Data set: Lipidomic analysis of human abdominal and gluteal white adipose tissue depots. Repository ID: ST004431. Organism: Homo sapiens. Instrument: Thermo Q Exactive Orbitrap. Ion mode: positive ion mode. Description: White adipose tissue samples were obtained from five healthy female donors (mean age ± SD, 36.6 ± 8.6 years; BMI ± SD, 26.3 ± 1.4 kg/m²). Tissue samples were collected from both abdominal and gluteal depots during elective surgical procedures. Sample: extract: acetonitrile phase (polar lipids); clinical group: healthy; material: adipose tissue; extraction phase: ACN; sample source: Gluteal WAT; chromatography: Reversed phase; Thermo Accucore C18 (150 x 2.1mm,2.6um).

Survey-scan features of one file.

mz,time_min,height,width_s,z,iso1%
634.454,0.27,2.4e4,27,-,-
288.181,0.27,1.8e4,27,-,-
425.842,0.27,1.8e4,19,-,-
267.232,0.32,2.3e4,27,-,-
253.144,0.36,2.2e4,24,-,-
458.878,0.41,2.0e4,27,-,-
460.293,0.45,2.1e4,14,-,-
508.859,0.45,1.8e4,19,-,-
549.381,0.50,2.4e4,19,-,-
527.869,0.50,2.2e4,30,-,-
356.279,0.50,2.0e4,30,-,-
380.255,0.50,1.6e4,19,-,-
329.888,0.54,2.1e4,19,-,-
252.124,0.54,2.0e4,30,-,-
360.151,0.54,1.9e4,21,-,-
667.481,0.59,1.9e4,19,-,-
443.833,0.59,1.8e4,24,-,-
315.179,0.63,2.1e4,13,-,-
520.333,0.76,4.8e5,16,-,-
527.369,0.76,3.5e5,16,-,-
294.939,0.76,3.3e5,10,-,-
327.201,0.76,3.2e5,13,-,-
257.137,0.76,2.1e5,18,-,-
310.223,0.76,2.0e5,16,-,-
498.901,0.81,4.9e5,13,-,-
488.873,0.81,3.9e5,10,-,-
566.889,0.81,2.9e5,18,-,-
318.225,0.81,2.2e5,10,-,-
411.262,0.81,2.1e5,10,-,-
451.250,0.81,2.1e5,8,-,-
513.340,0.81,2.0e5,10,-,-
314.233,0.85,3.9e5,13,-,-
260.186,0.85,3.6e5,10,-,-
282.168,0.85,2.4e5,10,-,-
429.237,0.85,2.0e5,10,-,-
261.222,0.89,4.3e5,16,-,-
309.227,0.89,4.1e5,13,-,-
296.186,0.89,3.3e5,13,-,-
285.168,0.89,2.8e5,16,-,-
267.157,0.89,2.6e5,16,-,-
271.152,0.89,2.5e5,10,-,-
711.407,0.89,1.6e5,11,-,-
482.856,0.89,9.1e4,16,-,-
295.212,0.89,8.3e4,16,-,-
299.111,0.94,5.8e5,16,-,-
838.543,0.94,3.6e5,16,-,-
344.221,0.94,3.3e5,13,-,-
414.868,0.94,9.2e4,150,-,-
338.269,0.98,4.1e5,8,-,-
996.601,0.98,3.7e5,21,1,67
491.797,0.98,3.0e5,27,-,-
478.354,0.98,3.0e5,13,-,-
520.818,0.98,1.9e5,24,2,60
424.307,0.98,1.8e5,21,-,-
768.538,0.98,1.7e5,29,-,-
300.896,0.98,1.6e5,11,-,-
299.222,0.98,1.5e5,30,-,-
868.554,0.98,1.5e5,21,-,-
269.175,0.98,9.9e4,37,-,-
412.768,0.98,9.2e4,27,-,-
463.802,1.02,3.6e5,27,2,57
294.861,1.02,3.2e5,32,3,63
298.238,1.02,2.3e5,11,-,-
362.866,1.02,2.2e5,249,-,-
513.810,1.02,2.1e5,24,-,-
273.185,1.02,2.0e5,21,-,-
332.872,1.02,1.9e5,16,3,75
570.826,1.02,1.6e5,24,-,-
293.174,1.02,1.4e5,24,-,-
297.206,1.02,1.2e5,21,-,-
265.180,1.02,1.1e5,30,-,-
321.205,1.02,9.6e4,22,-,-
307.189,1.02,9.5e4,30,-,-
280.521,1.02,7.5e4,21,-,-
372.067,1.07,5.5e5,8,-,-
300.254,1.07,4.6e5,16,-,-
452.338,1.07,4.5e5,11,1,35
483.341,1.07,3.9e5,13,2,74
286.238,1.07,3.4e5,45,-,-
505.354,1.07,3.0e5,16,-,-
277.144,1.07,2.2e5,13,-,-
456.794,1.07,2.2e5,21,-,-
313.238,1.07,2.0e5,43,-,-
255.159,1.07,1.7e5,21,-,-
316.248,1.07,1.5e5,21,-,-
342.264,1.07,1.4e5,21,-,-
319.227,1.07,1.4e5,16,-,-
382.296,1.07,1.4e5,11,-,-
271.190,1.07,1.3e5,19,-,-
302.269,1.07,1.2e5,16,-,-
300.217,1.07,1.2e5,27,-,-
372.275,1.07,1.0e5,19,-,-
362.290,1.07,1.0e5,24,-,-
400.307,1.07,9.7e4,24,-,-
295.190,1.07,8.8e4,16,-,-
344.243,1.07,8.0e4,27,-,-
400.270,1.07,7.8e4,13,-,-
368.823,1.07,7.7e4,137,-,-
282.905,1.07,7.1e4,56,-,-
447.789,1.07,6.9e4,30,-,-
503.255,1.11,5.8e5,8,-,-
461.327,1.11,5.8e5,11,2,54
498.299,1.11,5.4e5,11,-,-
816.569,1.11,5.0e5,14,1,54
255.196,1.11,4.9e5,13,-,-
384.312,1.11,3.9e5,16,-,-
860.595,1.11,3.8e5,11,-,-
417.301,1.11,3.5e5,14,2,72
361.235,1.11,3.3e5,14,-,-
321.243,1.11,3.2e5,22,-,-
266.175,1.11,3.1e5,8,-,-
317.285,1.11,3.0e5,8,-,-
256.851,1.11,2.8e5,30,-,-
414.285,1.11,2.8e5,8,-,-
341.196,1.11,2.7e5,8,-,-
401.252,1.11,2.6e5,8,-,-
330.264,1.11,2.4e5,16,-,-
370.296,1.11,2.3e5,32,-,-
311.185,1.11,2.2e5,14,-,-
303.232,1.11,2.0e5,13,-,-
356.280,1.11,2.0e5,29,-,-
293.211,1.11,1.9e5,56,-,-
316.285,1.11,1.8e5,19,-,-
328.249,1.11,1.7e5,43,-,-
285.206,1.11,1.7e5,32,-,-
311.222,1.11,1.7e5,38,-,-
358.296,1.11,1.6e5,38,-,-
386.254,1.11,1.3e5,27,-,-
277.217,1.11,1.3e5,70,-,-
335.221,1.11,1.3e5,27,-,-
256.264,1.11,1.3e5,16,-,-
414.322,1.11,1.1e5,32,-,-
386.291,1.11,1.0e5,24,-,-
354.264,1.11,8.8e4,24,-,-
374.290,1.11,7.7e4,30,-,-
267.232,1.11,7.7e4,59,-,-
390.322,1.11,6.9e4,142,-,-
314.269,1.16,5.0e5,24,-,-
463.190,1.16,2.0e5,11,-,-
326.233,1.16,1.5e5,19,-,-
375.767,1.16,1.5e5,38,2,67
325.238,1.16,9.8e4,22,-,-
274.238,1.16,8.7e4,21,-,-
251.201,1.20,2.8e5,30,-,-
279.196,1.20,2.5e5,22,-,-
291.195,1.20,1.3e5,32,-,-
395.291,1.25,4.8e5,19,-,-
254.248,1.25,4.4e5,13,-,-
339.194,1.25,1.8e5,11,-,-
406.787,1.25,1.7e5,38,-,-
263.201,1.25,1.3e5,21,-,-
329.209,1.25,1.1e5,13,-,-
352.285,1.25,7.9e4,30,-,-
270.243,1.25,6.6e4,35,-,-
454.374,1.25,5.2e4,19,-,-
343.296,1.29,4.1e5,19,-,-
288.254,1.29,3.5e5,16,-,-
286.311,1.29,2.8e5,11,-,-
324.275,1.29,2.2e5,11,-,-
344.280,1.29,1.7e5,27,-,-
341.269,1.29,1.4e5,19,-,-
270.316,1.29,1.1e5,11,-,-
285.185,1.29,9.8e4,21,-,-
284.850,1.29,8.2e4,75,-,-
280.891,1.29,7.1e4,131,-,-
408.333,1.29,5.9e4,16,-,-
296.231,1.29,5.8e4,32,-,-
505.856,1.29,5.1e4,91,-,-
392.353,1.34,5.4e5,13,-,-
325.201,1.34,4.4e5,11,-,-
288.290,1.34,4.1e5,24,1,18
283.227,1.34,3.1e5,24,1,21
305.210,1.34,1.5e5,24,-,-
370.259,1.34,1.5e5,19,-,-
339.254,1.34,6.7e4,24,-,-
295.884,1.34,4.9e4,75,-,-
329.289,1.34,4.3e4,11,-,-
253.180,1.38,4.5e5,11,-,-
372.137,1.38,3.1e5,11,-,-
323.222,1.38,1.2e5,32,-,-
343.132,1.38,1.0e5,29,-,-
280.186,1.38,6.1e4,35,-,-
341.233,1.38,5.3e4,110,-,-
285.243,1.38,5.2e4,16,-,-
315.254,1.38,3.6e4,27,-,-
325.163,1.43,4.0e5,8,-,-
376.307,1.43,3.1e5,16,1,23
260.223,1.43,3.0e5,11,-,-
348.239,1.43,2.9e5,8,-,-
382.317,1.43,2.1e5,8,-,-
360.311,1.43,2.0e5,13,-,-
332.280,1.43,2.0e5,13,-,-
337.236,1.43,1.5e5,19,-,-
418.881,1.43,1.1e5,139,-,-
453.326,1.43,1.1e5,16,-,-
307.227,1.43,8.8e4,35,-,-
404.338,1.43,7.3e4,19,-,-
278.248,1.43,6.4e4,13,-,-
286.949,1.43,4.4e4,69,-,-
309.206,1.47,2.0e5,13,-,-
